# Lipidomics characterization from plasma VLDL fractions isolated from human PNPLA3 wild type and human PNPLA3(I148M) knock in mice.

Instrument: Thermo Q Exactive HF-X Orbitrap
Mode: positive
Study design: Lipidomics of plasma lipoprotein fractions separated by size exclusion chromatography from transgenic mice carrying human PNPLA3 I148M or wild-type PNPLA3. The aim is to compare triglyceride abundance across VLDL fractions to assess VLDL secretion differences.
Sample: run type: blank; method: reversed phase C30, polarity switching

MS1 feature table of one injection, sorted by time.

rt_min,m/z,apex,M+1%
22.80,971.0052,3.4e5,-
22.80,204.1173,2.9e5,-
22.80,690.6963,2.8e5,-
22.80,313.1164,2.8e5,-
22.80,226.1297,2.3e5,-
22.82,983.9832,4.9e5,-
22.82,1908.0123,4.8e5,-
22.82,880.9425,4.7e5,-
22.82,1908.5136,4.0e5,-
22.82,344.2278,3.5e5,-
22.82,261.0657,3.5e5,-
22.82,437.1930,3.1e5,-
22.82,1035.0777,3.1e5,-
22.82,1007.0473,2.8e5,100
22.83,1085.0769,3.7e5,-
22.83,740.5767,2.6e5,-
22.83,775.6945,2.4e5,-
22.84,1078.1651,4.8e5,-
22.84,830.8521,3.1e5,-
22.86,1945.5250,4.5e5,105
22.86,1097.1128,4.3e5,-
22.86,1946.0261,4.0e5,117
22.86,622.6033,4.0e5,-
22.86,438.2276,3.2e5,-
22.86,762.7594,3.0e5,-
22.86,246.1012,2.9e5,-
22.86,1036.0809,2.9e5,-
22.86,1180.2036,2.6e5,-
22.86,340.3321,2.4e5,-
22.87,869.9154,3.8e5,-
22.87,1238.2477,3.0e5,-
22.87,969.8885,2.9e5,-
22.87,956.9556,2.7e5,-
22.87,240.1082,2.6e5,-
22.87,266.1473,2.4e5,-
22.89,224.8564,3.6e5,-
22.89,925.9765,3.0e5,-
22.89,718.6154,2.1e5,-
22.90,667.6624,5.0e5,-
22.90,1981.5331,3.7e5,99
22.90,999.0365,3.1e5,-
22.90,999.9782,2.9e5,-
22.90,287.1465,2.9e5,-
22.92,319.1725,4.5e5,-
22.92,955.9528,4.2e5,-
22.92,351.3296,2.4e5,-
22.92,323.1827,2.3e5,-
22.92,307.2489,2.3e5,-
22.93,1029.0140,3.9e5,-
22.93,705.5908,3.2e5,-
22.93,950.9831,3.1e5,-
22.93,1066.1301,3.0e5,-
22.93,249.1707,2.5e5,-
22.93,990.8660,2.5e5,-
22.93,538.5088,2.2e5,-
22.95,982.0374,3.7e5,-
22.95,481.4437,3.5e5,-
22.95,1113.1089,3.1e5,-
22.95,755.6776,2.3e5,-
22.95,341.1568,2.0e5,-
22.96,643.6502,3.1e5,-
22.96,714.6585,2.7e5,-
22.98,1210.2157,3.4e5,-
22.98,269.1970,3.4e5,-
22.98,241.1293,3.1e5,-
22.98,814.8570,2.8e5,-
22.98,260.1351,2.8e5,-
22.98,320.2556,2.7e5,-
22.98,645.6309,2.7e5,-
22.99,979.0143,3.4e5,-
22.99,297.1668,2.7e5,-
22.99,265.1266,2.5e5,-
23.00,231.1350,3.0e5,-
23.02,1008.0505,2.9e5,-
23.02,319.2841,2.2e5,-
23.03,213.0869,2.4e5,-
23.03,241.0956,2.4e5,-
23.05,845.8499,2.7e5,-
23.06,1065.1230,3.5e5,-
23.06,1292.9745,3.4e5,-
23.06,834.8457,2.8e5,-
23.06,1023.0421,2.7e5,-
23.06,388.2541,2.6e5,-
23.06,248.1867,2.5e5,-
23.06,204.1172,2.4e5,-
23.08,1010.0684,4.2e5,-
23.08,908.8639,2.7e5,-
23.08,531.5252,2.2e5,-
23.09,239.0800,3.0e5,-
23.09,1023.1059,3.0e5,-
23.11,1069.0817,4.7e5,-
23.11,235.1300,2.6e5,-
23.11,400.3213,2.3e5,-
23.12,235.1551,3.6e5,-
23.12,730.6586,3.0e5,-
23.12,914.9415,2.9e5,-
23.12,762.7581,2.6e5,-
23.14,862.8774,2.7e5,-
23.14,554.5328,2.6e5,-
23.15,268.1019,4.1e5,-
23.15,971.0041,3.3e5,-
23.15,340.3322,2.9e5,-
23.15,341.1111,2.7e5,-
23.15,1052.0790,2.1e5,-
23.17,512.3010,4.4e5,-
23.17,661.6626,3.6e5,-
23.17,954.0070,3.4e5,-
23.17,996.0162,3.0e5,-
23.17,956.9551,2.9e5,-
23.17,210.1601,2.7e5,-
23.17,1064.1134,2.7e5,-
23.17,925.9769,2.6e5,-
23.17,269.1604,2.5e5,-
23.17,287.1463,2.4e5,-
23.17,265.1266,2.4e5,-
23.17,241.2022,2.4e5,-
23.18,1072.9428,3.5e5,-
23.18,786.8259,3.5e5,-
23.18,455.3773,3.4e5,-
23.18,830.8521,3.1e5,-
23.18,354.3366,3.0e5,-
23.18,452.3577,2.3e5,-
23.19,306.2718,4.4e5,-
23.19,1029.0154,3.3e5,-
23.19,444.3236,2.6e5,-
23.19,980.0195,2.4e5,-
23.19,910.9815,2.3e5,-
23.19,406.2930,2.0e5,-
23.21,421.3518,3.7e5,-
23.21,1152.1710,3.6e5,-
23.21,594.5720,3.2e5,-
23.21,365.1358,3.1e5,-
23.21,483.2718,2.9e5,-
23.21,582.5644,2.4e5,-
23.22,1184.1859,3.3e5,-
23.22,289.1620,3.2e5,-
23.22,740.5771,3.2e5,-
23.22,266.1475,2.7e5,-
23.22,226.1299,2.7e5,-
23.22,319.2842,2.2e5,-
23.24,981.0295,4.3e5,-
23.25,1113.1090,3.2e5,-
23.25,272.9696,2.8e5,-
23.25,265.2384,2.7e5,-
23.25,313.1165,2.5e5,-
23.25,217.1199,2.4e5,-
23.27,279.1813,3.5e5,-
23.27,622.6023,2.6e5,-
23.28,990.8656,3.0e5,-
23.28,261.0657,2.3e5,-
23.28,1266.1323,2.2e5,-
23.30,1085.0774,4.3e5,-
23.30,549.4816,3.8e5,-
23.30,522.5086,3.8e5,-
23.30,233.0785,3.5e5,-
23.30,664.6452,3.3e5,-
23.30,237.1331,3.3e5,-
23.30,1024.0465,2.6e5,-
23.30,244.1405,2.3e5,-
23.30,309.1301,2.3e5,-
23.31,1140.1364,3.6e5,-
23.31,325.1613,3.0e5,-
23.31,295.1876,2.6e5,-
23.31,910.9809,2.3e5,-
23.31,1292.9769,2.2e5,-
23.32,1007.0469,3.9e5,-
23.32,209.1535,3.5e5,-
23.32,969.8877,3.2e5,-
23.32,758.7947,2.9e5,-
23.32,301.1618,2.7e5,-
23.32,886.9141,2.6e5,-
23.32,755.6774,2.6e5,-
23.32,320.2557,2.4e5,-
23.32,246.1013,2.3e5,-
23.32,341.1568,2.3e5,-
23.34,984.9879,3.7e5,-
23.34,1035.0776,3.2e5,76
23.35,834.8460,3.3e5,-
23.35,323.1449,2.8e5,-
23.35,999.0353,2.7e5,-
23.35,219.0858,2.6e5,-
23.35,219.1449,2.5e5,-
23.35,283.2127,2.4e5,-
23.37,256.1755,4.1e5,-
23.37,730.6586,3.8e5,-
23.37,979.0155,2.9e5,-
23.37,406.2927,2.8e5,-
23.37,248.1868,2.4e5,-
23.38,1054.0918,4.1e5,-
23.38,806.8143,3.4e5,-
23.40,876.7595,4.5e5,-
23.40,239.0801,3.6e5,-
23.40,527.4351,3.6e5,-
23.40,503.4938,2.3e5,-
23.41,309.2278,3.5e5,-
23.41,1023.1056,3.2e5,-
23.41,858.8841,2.8e5,-
23.41,980.0184,2.4e5,-
23.43,995.0743,4.5e5,-
23.43,213.0981,3.9e5,-
